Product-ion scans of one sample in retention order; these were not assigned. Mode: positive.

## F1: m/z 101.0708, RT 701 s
89.004 [9.5]
101.069 [100.0]

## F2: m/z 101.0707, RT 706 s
98.009 [20.8]
101.070 [100.0]

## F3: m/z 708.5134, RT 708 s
120.080 [10.9]
124.998 [8.5]
131.157 [7.9]
175.148 [8.8]
184.073 [38.9]
304.178 [7.0]
305.871 [9.4]
307.257 [7.5]
315.058 [8.3]
327.085 [15.8]
383.141 [26.1]
384.157 [7.0]
412.281 [7.0]
431.297 [8.8]
439.202 [38.9]
440.214 [8.8]
467.813 [9.6]
495.269 [61.3]
496.276 [25.0]
525.489 [7.9]
549.199 [7.7]
551.331 [50.9]
552.339 [18.6]
607.394 [81.6]
608.395 [11.3]
663.452 [100.0]
664.451 [21.8]
682.380 [7.7]
704.833 [13.2]
705.427 [12.4]
705.551 [15.2]
706.166 [8.1]
706.500 [12.0]
706.572 [13.7]
706.810 [16.0]
708.507 [69.2]

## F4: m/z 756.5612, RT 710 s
85.918 [0.6]
126.022 [1.1]
184.071 [4.3]
185.078 [0.5]
264.272 [1.4]
355.200 [0.8]
360.241 [0.6]
389.249 [0.5]
468.064 [0.6]
499.847 [0.5]
502.345 [0.7]
554.521 [1.0]
572.525 [0.8]
594.497 [0.7]
603.885 [0.6]
670.291 [0.5]
726.648 [0.6]
753.549 [1.9]
753.831 [0.7]
754.066 [1.1]
754.490 [0.5]
754.547 [0.6]
755.038 [1.0]
756.560 [100.0]

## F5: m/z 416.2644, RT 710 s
85.030 [17.1]
97.027 [7.6]
110.975 [5.7]
153.020 [5.2]
173.946 [5.2]
183.027 [4.4]
187.022 [6.5]
204.983 [4.7]
206.040 [5.4]
214.039 [5.7]
218.981 [5.5]
223.101 [7.0]
234.044 [5.7]
266.046 [5.4]
270.280 [5.9]
280.133 [5.2]
282.277 [6.7]
326.181 [4.4]
356.213 [5.5]
378.729 [5.2]
382.236 [7.2]
394.753 [6.5]
395.752 [100.0]
396.253 [15.1]
396.410 [6.0]
396.447 [6.0]
396.749 [34.5]
397.256 [18.9]
397.746 [6.7]
401.229 [6.2]
404.758 [74.3]
405.260 [30.4]
405.759 [31.5]
406.254 [21.1]
406.757 [13.2]
414.334 [5.7]

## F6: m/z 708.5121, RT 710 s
135.081 [6.1]
184.073 [25.9]
278.993 [6.3]
287.192 [5.7]
327.082 [13.1]
328.085 [8.2]
337.261 [8.6]
339.253 [5.7]
383.104 [7.4]
383.141 [34.8]
419.995 [5.5]
438.269 [5.1]
439.207 [57.4]
440.206 [5.3]
447.309 [4.9]
495.260 [56.2]
496.269 [29.5]
506.343 [4.9]
551.327 [72.6]
552.231 [5.5]
552.328 [10.8]
553.224 [6.7]
607.391 [87.1]
608.392 [26.4]
641.430 [4.9]
648.373 [5.7]
662.001 [6.5]
663.449 [78.9]
664.454 [32.1]
665.481 [5.3]
705.442 [8.4]
705.517 [7.6]
705.609 [8.0]
706.490 [12.7]
706.582 [8.0]
708.511 [100.0]

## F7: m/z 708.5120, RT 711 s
87.041 [6.1]
160.111 [3.3]
247.025 [3.8]
251.043 [7.5]
278.221 [3.6]
307.242 [3.6]
327.075 [24.0]
378.310 [4.6]
383.102 [6.1]
383.139 [27.2]
384.118 [3.4]
439.203 [34.1]
440.208 [10.5]
495.264 [62.8]
496.271 [34.1]
497.272 [6.7]
551.327 [52.0]
552.328 [24.3]
556.668 [3.4]
569.451 [4.4]
607.394 [42.3]
608.390 [30.7]
621.433 [3.8]
646.445 [5.3]
663.367 [5.9]
663.454 [86.4]
664.457 [51.3]
665.460 [4.2]
679.066 [4.0]
705.427 [6.5]
705.521 [10.5]
705.571 [5.2]
706.145 [7.3]
706.475 [7.1]
706.818 [3.7]
708.516 [100.0]

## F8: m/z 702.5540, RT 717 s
125.003 [3.1]
131.094 [4.0]
135.114 [3.3]
166.068 [3.8]
184.072 [100.0]
185.074 [4.6]
203.130 [4.5]
238.249 [6.0]
250.252 [43.6]
251.254 [8.9]
252.261 [8.1]
262.252 [7.9]
264.225 [3.5]
264.269 [9.7]
268.262 [5.0]
341.031 [3.2]
350.218 [3.4]
351.287 [3.1]
355.263 [5.4]
461.273 [3.4]
495.264 [3.8]
503.270 [3.2]
504.480 [17.8]
522.491 [27.1]
523.486 [7.8]
640.453 [4.4]
663.412 [4.8]
663.461 [3.0]
684.538 [15.5]
685.544 [17.7]
698.448 [5.7]
698.955 [46.5]
699.453 [18.5]
699.533 [5.1]
700.459 [3.0]
702.554 [13.7]

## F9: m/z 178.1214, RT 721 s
91.056 [4.6]
110.082 [8.3]
119.050 [16.4]
136.092 [8.9]
137.958 [7.0]
153.935 [10.8]
162.052 [4.3]
165.911 [3.2]
178.124 [100.0]

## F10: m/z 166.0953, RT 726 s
77.042 [10.7]
97.948 [9.8]
120.080 [30.2]
123.087 [12.4]
124.074 [22.2]
124.091 [35.1]
125.084 [11.6]
137.107 [7.1]
149.065 [14.7]
166.097 [100.0]

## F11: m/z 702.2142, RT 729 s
117.090 [12.3]
124.998 [18.7]
149.045 [11.2]
157.120 [11.9]
184.072 [65.8]
207.032 [11.2]
223.062 [71.9]
224.066 [21.7]
225.042 [40.0]
250.973 [12.1]
267.006 [15.3]
281.050 [17.1]
285.012 [39.0]
297.077 [34.9]
299.067 [42.2]
301.072 [13.7]
355.067 [83.8]
356.070 [36.5]
357.069 [23.7]
359.025 [20.1]
360.025 [23.3]
371.098 [100.0]
372.108 [29.0]
373.101 [36.5]
429.088 [34.9]
430.095 [16.4]
431.084 [11.2]
445.123 [62.3]
446.116 [22.1]
447.121 [17.8]
661.446 [13.0]
679.472 [13.0]
699.524 [34.3]
700.515 [13.7]
700.572 [24.9]
702.216 [15.8]

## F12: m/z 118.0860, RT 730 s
116.971 [8.4]
118.086 [100.0]
118.125 [16.8]
118.319 [5.2]

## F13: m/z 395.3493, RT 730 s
82.065 [1.7]
115.962 [0.9]
135.114 [1.0]
149.135 [1.8]
168.980 [1.4]
180.021 [1.1]
180.116 [1.3]
185.107 [0.9]
185.128 [1.1]
192.023 [1.7]
216.025 [1.4]
224.177 [1.5]
237.073 [1.1]
238.213 [1.2]
249.143 [1.3]
253.259 [1.0]
266.247 [1.2]
268.227 [1.9]
271.210 [1.5]
295.187 [1.4]
306.117 [1.1]
311.328 [1.3]
324.276 [0.7]
335.143 [1.0]
350.266 [1.1]
351.835 [1.3]
369.193 [1.6]
374.243 [1.1]
376.435 [1.6]
379.316 [1.1]
392.990 [0.8]
393.209 [2.6]
393.242 [1.5]
395.349 [100.0]

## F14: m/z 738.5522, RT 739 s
120.078 [1.8]
139.044 [1.5]
184.056 [1.7]
184.073 [4.2]
185.129 [1.9]
187.107 [2.2]
229.914 [1.3]
230.926 [1.8]
264.263 [2.7]
282.278 [1.3]
300.267 [1.5]
301.314 [2.2]
326.275 [1.5]
358.243 [1.8]
438.307 [1.5]
483.743 [1.6]
484.316 [1.7]
518.499 [2.1]
536.510 [2.6]
546.307 [1.5]
554.443 [1.4]
554.501 [1.7]
559.481 [1.6]
572.523 [1.7]
573.524 [4.0]
579.017 [2.1]
597.466 [3.0]
597.495 [3.0]
598.479 [3.5]
605.531 [1.8]
707.145 [2.1]
723.615 [1.9]
734.572 [2.8]
735.500 [1.6]
736.484 [1.5]
738.548 [100.0]

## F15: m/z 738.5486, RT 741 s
99.068 [1.9]
146.107 [1.7]
163.149 [1.5]
180.106 [1.5]
184.070 [7.0]
195.140 [1.6]
195.994 [1.7]
218.029 [1.5]
222.016 [1.7]
261.252 [1.6]
264.273 [5.0]
269.222 [1.5]
292.221 [1.5]
331.138 [1.7]
341.185 [1.5]
429.728 [1.9]
433.301 [1.8]
558.493 [1.6]
561.792 [1.8]
569.350 [1.6]
572.539 [1.7]
593.154 [1.6]
597.497 [3.5]
633.407 [3.3]
656.184 [1.6]
682.481 [1.6]
691.450 [1.6]
720.549 [1.8]
723.572 [1.7]
735.438 [2.8]
735.482 [4.4]
735.563 [1.8]
736.395 [1.6]
736.471 [1.8]
736.564 [3.1]
738.552 [100.0]

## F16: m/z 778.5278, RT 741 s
119.084 [3.2]
121.103 [4.5]
125.005 [3.5]
126.023 [34.4]
127.025 [3.7]
133.103 [5.5]
147.122 [3.9]
184.073 [100.0]
185.078 [4.4]
216.116 [3.2]
219.059 [3.6]
276.134 [4.7]
287.188 [3.3]
311.323 [5.1]
314.146 [3.8]
316.201 [3.6]
319.242 [15.4]
337.255 [16.3]
355.267 [12.0]
398.188 [3.2]
461.445 [4.4]
462.265 [12.0]
463.269 [7.4]
464.283 [3.6]
480.277 [55.4]
481.279 [20.6]
482.270 [10.1]
498.298 [3.3]
511.362 [4.3]
759.505 [3.8]
768.942 [4.3]
775.641 [5.5]
776.527 [3.8]
776.602 [9.2]
776.714 [3.8]
778.535 [11.5]

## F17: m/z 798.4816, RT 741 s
184.073 [100.0]
196.105 [9.2]
214.013 [11.5]
260.953 [10.8]
264.268 [79.9]
265.273 [26.1]
286.058 [14.3]
291.097 [10.5]
323.254 [9.9]
355.236 [9.6]
364.192 [15.9]
374.228 [8.9]
415.178 [8.9]
426.218 [14.6]
470.561 [9.6]
480.281 [12.7]
494.281 [10.2]
518.498 [19.1]
545.252 [11.8]
554.417 [10.8]
570.430 [10.2]
590.423 [10.5]
591.410 [11.1]
606.424 [8.9]
618.382 [11.1]
636.434 [9.2]
738.548 [15.3]
762.468 [19.4]
763.468 [13.7]
764.465 [9.2]
780.478 [28.7]
781.472 [45.5]
783.476 [9.6]
795.459 [9.9]
795.634 [13.1]
796.526 [10.2]

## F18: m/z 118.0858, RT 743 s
100.040 [7.0]
118.087 [100.0]

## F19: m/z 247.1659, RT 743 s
124.087 [100.0]
236.895 [11.0]
247.162 [56.8]

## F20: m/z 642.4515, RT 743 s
81.072 [10.8]
85.093 [11.6]
97.066 [15.3]
121.097 [14.2]
151.149 [13.4]
203.014 [10.4]
223.227 [11.9]
232.122 [12.3]
257.207 [24.3]
261.218 [11.6]
279.234 [10.8]
300.281 [10.4]
306.187 [10.1]
318.120 [11.2]
325.219 [14.6]
333.280 [25.8]
334.280 [25.8]
341.309 [11.2]
479.448 [28.0]
501.435 [16.4]
521.547 [17.2]
594.546 [13.8]
599.403 [14.2]
599.529 [10.8]
600.420 [11.6]
603.431 [24.3]
610.396 [10.8]
623.613 [12.3]
639.446 [19.8]
639.530 [12.7]
640.356 [11.2]
640.410 [13.4]
640.478 [14.2]
640.532 [11.9]
640.628 [27.2]
642.460 [100.0]

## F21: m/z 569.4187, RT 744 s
129.126 [2.4]
131.082 [2.3]
149.142 [2.0]
155.010 [3.2]
180.109 [2.2]
189.109 [2.7]
189.131 [2.3]
190.128 [2.4]
191.104 [9.8]
262.154 [11.7]
264.267 [4.1]
272.258 [3.2]
282.282 [4.4]
290.195 [3.8]
300.282 [3.7]
312.289 [2.3]
318.302 [7.3]
339.183 [2.3]
348.985 [2.4]
359.654 [2.4]
371.300 [2.3]
372.002 [2.1]
389.356 [2.1]
410.069 [2.2]
415.363 [2.3]
440.186 [3.2]
441.185 [5.2]
498.001 [2.6]
554.516 [3.2]
565.889 [2.3]
566.407 [2.4]
566.462 [2.4]
567.347 [2.3]
567.400 [7.1]
567.444 [6.7]
569.416 [100.0]

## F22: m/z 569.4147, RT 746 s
139.114 [3.4]
163.103 [2.8]
189.125 [4.1]
190.123 [7.4]
191.106 [18.2]
200.099 [4.7]
205.007 [3.9]
219.176 [3.4]
257.221 [2.9]
260.175 [4.1]
282.273 [4.4]
290.185 [5.6]
290.217 [4.7]
300.065 [2.8]
300.309 [4.0]
328.317 [2.9]
330.250 [3.2]
330.276 [3.2]
348.271 [5.3]
357.084 [3.0]
405.299 [3.7]
407.339 [3.2]
445.401 [3.9]
451.881 [3.3]
492.133 [5.3]
524.446 [4.3]
525.789 [2.8]
541.396 [2.8]
554.510 [3.7]
560.394 [3.2]
566.425 [15.0]
566.485 [3.0]
566.566 [13.4]
567.421 [8.7]
567.470 [4.1]
569.419 [100.0]

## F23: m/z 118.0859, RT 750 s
85.942 [8.0]
118.086 [100.0]

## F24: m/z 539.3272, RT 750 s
83.086 [9.1]
93.070 [12.6]
98.105 [10.5]
140.148 [15.4]
191.003 [13.0]
195.112 [8.4]
207.168 [9.1]
258.158 [21.4]
270.275 [8.4]
281.274 [8.4]
282.282 [13.3]
283.279 [24.2]
323.218 [8.4]
342.023 [10.2]
344.268 [8.8]
371.347 [13.0]
372.128 [12.6]
471.233 [10.5]
489.497 [11.9]
497.245 [12.6]
497.283 [28.8]
498.281 [19.7]
499.282 [13.7]
500.285 [12.3]
503.518 [9.8]
508.405 [9.8]
519.475 [11.2]
520.495 [10.2]
536.339 [10.2]
536.402 [9.8]
536.512 [31.2]
536.561 [18.9]
537.349 [30.2]
537.512 [18.9]
537.559 [20.7]
539.321 [100.0]

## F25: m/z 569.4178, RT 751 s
81.068 [3.9]
180.072 [1.8]
180.107 [2.1]
191.106 [5.5]
192.105 [1.6]
201.143 [2.2]
203.146 [1.8]
204.180 [2.0]
205.078 [1.3]
209.104 [1.3]
234.086 [1.3]
234.124 [1.5]
234.170 [1.3]
248.131 [2.1]
258.148 [1.5]
263.149 [2.9]
277.171 [2.4]
282.251 [1.9]
282.333 [1.8]
290.185 [3.9]
291.191 [3.2]
303.199 [1.4]
347.261 [1.4]
348.267 [5.0]
430.428 [1.7]
459.377 [1.4]
493.204 [1.5]
503.403 [1.4]
537.334 [1.3]
550.329 [1.6]
550.505 [1.7]
554.483 [1.4]
566.417 [3.0]
567.443 [4.3]
567.493 [4.3]
569.417 [100.0]

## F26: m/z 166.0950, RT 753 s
84.065 [9.4]
123.923 [25.6]
124.087 [71.4]
125.080 [5.4]
148.093 [13.3]
166.095 [100.0]

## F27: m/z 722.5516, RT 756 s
125.000 [4.4]
146.980 [2.8]
184.072 [67.2]
185.076 [3.6]
266.277 [2.4]
361.278 [4.2]
362.244 [3.5]
538.517 [4.8]
539.519 [5.0]
542.469 [3.5]
542.493 [4.5]
543.505 [2.5]
557.529 [7.3]
558.528 [2.5]
666.493 [6.7]
719.489 [3.1]
719.567 [15.1]
720.573 [9.2]
722.553 [100.0]

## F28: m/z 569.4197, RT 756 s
95.085 [2.3]
109.099 [1.9]
123.039 [2.3]
138.065 [3.2]
139.075 [1.8]
161.128 [1.8]
165.046 [1.8]
165.094 [2.3]
170.003 [1.9]
175.111 [2.4]
200.945 [2.3]
219.099 [1.9]
233.116 [2.8]
237.218 [1.9]
239.235 [3.2]
247.126 [2.3]
261.184 [2.1]
265.250 [2.3]
274.936 [2.1]
283.277 [2.2]
287.166 [2.4]
290.188 [4.4]
291.173 [2.0]
291.196 [3.6]
316.275 [1.9]
346.255 [1.9]
386.836 [2.4]
455.314 [2.0]
521.518 [2.1]
522.357 [2.5]
525.854 [2.4]
536.487 [2.0]
550.552 [2.8]
566.428 [5.3]
567.445 [6.7]
569.417 [100.0]

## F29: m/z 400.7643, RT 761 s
83.088 [11.1]
86.095 [10.7]
95.087 [7.8]
111.116 [7.5]
121.098 [10.7]
170.982 [7.8]
177.131 [14.3]
184.073 [100.0]
198.950 [8.1]
202.027 [7.8]
215.968 [9.4]
222.978 [8.8]
234.047 [8.8]
254.101 [9.8]
260.101 [12.1]
264.270 [10.4]
278.073 [7.8]
286.136 [10.4]
293.002 [10.7]
302.166 [12.4]
312.156 [8.5]
324.065 [9.1]
334.162 [11.1]
337.889 [16.9]
371.251 [30.0]
371.757 [11.1]
372.242 [16.6]
378.747 [12.4]
381.324 [7.8]
388.299 [7.8]
388.977 [11.7]
389.255 [68.4]
389.744 [10.7]
390.252 [49.8]
392.974 [7.8]
398.367 [8.1]

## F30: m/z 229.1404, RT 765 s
118.967 [10.4]
138.973 [10.8]
163.965 [20.6]
178.083 [5.7]
182.889 [3.5]
185.984 [5.1]
186.957 [12.0]
189.108 [8.9]
229.139 [100.0]

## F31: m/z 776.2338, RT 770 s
124.999 [14.6]
167.052 [13.2]
184.072 [79.9]
185.076 [8.1]
207.032 [10.9]
223.062 [27.4]
224.060 [6.5]
225.044 [32.3]
226.040 [11.7]
239.092 [11.4]
281.049 [19.2]
285.007 [30.9]
286.010 [7.6]
287.007 [7.4]
297.077 [22.5]
299.061 [53.9]
355.071 [100.0]
356.069 [26.8]
357.065 [10.3]
358.072 [8.6]
359.026 [28.8]
360.028 [12.4]
371.100 [69.9]
372.099 [31.5]
373.100 [26.8]
387.285 [8.6]
389.109 [6.5]
429.084 [8.1]
430.087 [9.4]
445.119 [26.3]
446.118 [20.6]
447.125 [9.8]
503.111 [7.0]
520.135 [8.2]
774.558 [9.5]
776.236 [17.7]

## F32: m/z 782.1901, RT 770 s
86.097 [5.4]
125.004 [3.0]
184.073 [100.0]
185.078 [8.8]
223.062 [3.1]
225.043 [3.9]
299.057 [3.6]
301.052 [3.3]
355.071 [3.9]
356.067 [4.5]
357.067 [3.3]
372.097 [6.6]
374.102 [3.9]
447.125 [3.2]
779.515 [3.9]
780.558 [27.6]
780.642 [3.6]
782.189 [34.9]

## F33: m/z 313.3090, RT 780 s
101.062 [10.9]
141.999 [7.9]
150.110 [12.6]
150.136 [8.6]
155.144 [6.3]
159.140 [11.9]
199.166 [15.6]
206.022 [7.0]
239.034 [7.9]
265.253 [13.2]
270.278 [9.6]
285.277 [56.6]
286.280 [20.5]
287.265 [4.6]
303.297 [20.2]
313.312 [100.0]

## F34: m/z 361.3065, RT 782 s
103.050 [3.5]
123.024 [4.2]
157.014 [6.1]
189.005 [3.1]
257.249 [6.4]
291.159 [3.9]
321.028 [2.6]
341.249 [11.4]
352.729 [2.6]
355.039 [5.1]
359.202 [7.4]
359.232 [2.9]
361.305 [100.0]

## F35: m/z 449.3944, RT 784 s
97.065 [8.3]
123.106 [10.4]
141.076 [7.3]
155.007 [7.5]
166.096 [4.1]
183.036 [5.1]
191.110 [5.3]
193.081 [4.1]
199.091 [6.3]
241.058 [5.6]
245.221 [3.6]
274.252 [5.3]
291.141 [4.4]
349.893 [7.8]
377.229 [6.6]
391.389 [5.1]
407.326 [100.0]
407.397 [6.3]
408.340 [17.0]
409.328 [5.3]
410.406 [4.1]
425.328 [35.9]
426.337 [3.2]
427.345 [3.9]
447.245 [3.4]
447.282 [3.9]
447.375 [7.8]
449.396 [85.9]

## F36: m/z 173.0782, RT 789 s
130.160 [12.2]
173.077 [100.0]

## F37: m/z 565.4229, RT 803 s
110.034 [1.0]
173.092 [12.3]
191.102 [2.3]
199.110 [1.0]
200.899 [1.5]
202.099 [1.3]
242.161 [1.1]
243.140 [1.8]
247.243 [1.4]
252.266 [1.0]
258.158 [14.1]
259.163 [5.9]
262.254 [1.1]
263.233 [1.2]
264.267 [6.1]
265.275 [1.7]
270.967 [1.0]
273.179 [1.0]
274.181 [1.5]
281.304 [1.4]
282.279 [2.1]
313.280 [1.0]
330.251 [24.0]
331.256 [5.4]
332.266 [2.6]
405.367 [1.6]
509.359 [1.1]
528.496 [1.0]
529.503 [2.5]
544.502 [6.3]
545.504 [4.6]
562.455 [2.1]
562.491 [1.5]
563.405 [1.6]
563.445 [1.2]
565.424 [100.0]

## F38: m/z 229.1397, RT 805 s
186.982 [7.2]
189.110 [6.9]
229.142 [100.0]

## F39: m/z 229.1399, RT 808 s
83.051 [8.3]
119.981 [9.2]
148.082 [8.3]
163.963 [7.6]
170.124 [11.5]
181.973 [4.5]
186.971 [5.1]
188.974 [8.9]
229.138 [100.0]

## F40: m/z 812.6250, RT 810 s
123.003 [1.5]
124.116 [2.8]
131.082 [1.5]
169.047 [1.5]
184.072 [5.0]
185.075 [1.2]
203.050 [1.7]
239.087 [1.4]
282.171 [1.9]
292.233 [1.4]
295.191 [1.8]
306.364 [1.2]
318.219 [1.2]
332.158 [2.5]
463.215 [1.2]
469.316 [1.8]
530.331 [1.5]
618.575 [1.9]
621.444 [1.7]
636.585 [1.3]
637.586 [1.3]
654.483 [1.3]
654.600 [4.6]
655.609 [2.9]
726.145 [1.7]
769.691 [1.5]
782.178 [1.5]
792.032 [1.3]
809.537 [1.6]
810.513 [1.9]
812.625 [100.0]

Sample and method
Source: Mus musculus
Mass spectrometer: maXis
Preparation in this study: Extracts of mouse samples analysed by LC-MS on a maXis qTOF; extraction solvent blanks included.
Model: MUP-uPA
Genotype: wild type
Data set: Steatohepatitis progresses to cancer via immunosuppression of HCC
